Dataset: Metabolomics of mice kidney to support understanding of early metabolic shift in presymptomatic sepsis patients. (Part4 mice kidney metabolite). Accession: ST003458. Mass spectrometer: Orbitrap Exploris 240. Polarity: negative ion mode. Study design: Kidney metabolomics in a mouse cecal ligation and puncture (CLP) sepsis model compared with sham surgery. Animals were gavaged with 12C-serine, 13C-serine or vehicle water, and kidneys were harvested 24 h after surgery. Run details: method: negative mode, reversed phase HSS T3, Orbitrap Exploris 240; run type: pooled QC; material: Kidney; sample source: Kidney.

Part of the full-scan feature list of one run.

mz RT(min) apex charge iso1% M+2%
393.101 5.59 9.7e4 - - -
472.077 5.59 8.5e4 - - -
359.193 5.59 7.4e4 - - -
128.035 5.59 6.7e4 - - -
326.993 5.59 6.6e4 - - -
301.933 5.59 6.3e4 - - -
441.046 5.59 6.2e4 - - -
392.035 5.60 3.2e5 1 15 -
496.055 5.60 1.9e5 - - -
501.080 5.60 1.7e5 - - -
455.932 5.60 1.0e5 - - -
355.000 5.60 8.0e4 - - -
337.008 5.60 6.7e4 - - -
306.999 5.60 6.2e4 - - -
298.966 5.61 1.9e5 - - -
382.006 5.61 1.8e5 1 17 38
521.286 5.61 1.8e5 - - -
288.937 5.61 1.4e5 - - -
376.981 5.61 1.3e5 - - -
548.305 5.61 1.1e5 - - -
415.232 5.61 9.9e4 1 24 -
371.977 5.61 9.7e4 - - -
485.310 5.61 8.9e4 - - -
400.170 5.61 8.8e4 - - -
290.934 5.61 7.8e4 - - -
143.935 5.61 7.5e4 - - -
641.376 5.61 6.3e4 - - -
321.972 5.61 5.9e4 - - -
258.146 5.62 2.9e5 1 13 -
286.177 5.62 2.5e5 - - -
137.899 5.62 2.0e5 - - -
207.931 5.62 1.7e5 - - -
170.833 5.62 1.1e5 - - -
452.192 5.62 1.0e5 - - -
197.902 5.62 9.6e4 - - -
530.208 5.62 7.3e4 - - -
125.873 5.63 3.5e5 - - -
127.870 5.63 2.4e5 - - -
227.894 5.63 2.1e5 - - -
128.878 5.63 1.5e5 - - -
207.837 5.63 1.2e5 - - -
304.097 5.63 9.8e4 - - -
686.348 5.64 3.5e5 1 28 -
217.866 5.64 2.1e5 - - -
346.047 5.64 1.3e5 - - -
332.183 5.64 1.3e5 - - -
187.861 5.64 1.1e5 - - -
336.018 5.64 1.1e5 - - -
765.917 5.64 9.4e4 2 72 -
216.981 5.64 8.9e4 - - -
325.990 5.64 8.6e4 - - -
189.858 5.64 8.1e4 - - -
134.988 5.64 6.3e4 - - -
354.144 5.66 1.7e5 - - -
432.160 5.66 1.7e5 - - -
288.157 5.66 9.6e4 1 17 -
307.856 5.66 9.4e4 - - -
238.858 5.66 8.3e4 - - -
330.167 5.66 8.3e4 - - -
168.836 5.66 7.0e4 - - -
356.141 5.66 6.4e4 - - -
172.830 5.66 6.3e4 - - -
239.053 5.67 1.5e5 - - -
339.838 5.67 6.1e4 - - -
317.126 5.68 1.5e5 - - -
424.057 5.68 1.4e5 - - -
393.128 5.68 1.3e5 - - -
459.221 5.68 1.3e5 - - -
414.029 5.68 1.2e5 - - -
344.183 5.68 1.1e5 - - -
404.000 5.68 9.0e4 - - -
379.060 5.68 8.0e4 - - -
407.193 5.68 7.2e4 1 18 -
267.073 5.68 6.6e4 - - -
405.997 5.68 5.9e4 - - -
306.008 5.69 2.3e5 - - -
316.036 5.69 2.2e5 - - -
341.984 5.69 1.7e5 - - -
331.112 5.69 1.5e5 - - -
343.981 5.69 9.0e4 - - -
272.162 5.69 8.6e4 - - -
230.103 5.69 8.4e4 - - -
308.004 5.69 7.5e4 - - -
307.016 5.69 6.5e4 - - -
285.107 5.69 5.9e4 - - -
399.273 5.69 5.8e4 - - -
489.182 5.70 3.9e5 1 24 -
375.188 5.70 1.9e5 - - -
438.184 5.70 1.8e5 - - -
748.437 5.70 1.4e5 1 34 -
444.210 5.70 8.5e4 - - -
492.247 5.70 7.3e4 - - -
360.178 5.70 6.5e4 - - -
489.124 5.70 6.3e4 - - -
246.098 5.71 1.5e5 - - -
238.969 5.71 6.3e4 - - -
160.842 5.72 4.5e5 - - -
316.188 5.72 3.9e5 1 13 -
541.263 5.72 3.7e5 1 25 -
231.135 5.72 2.9e5 - - -
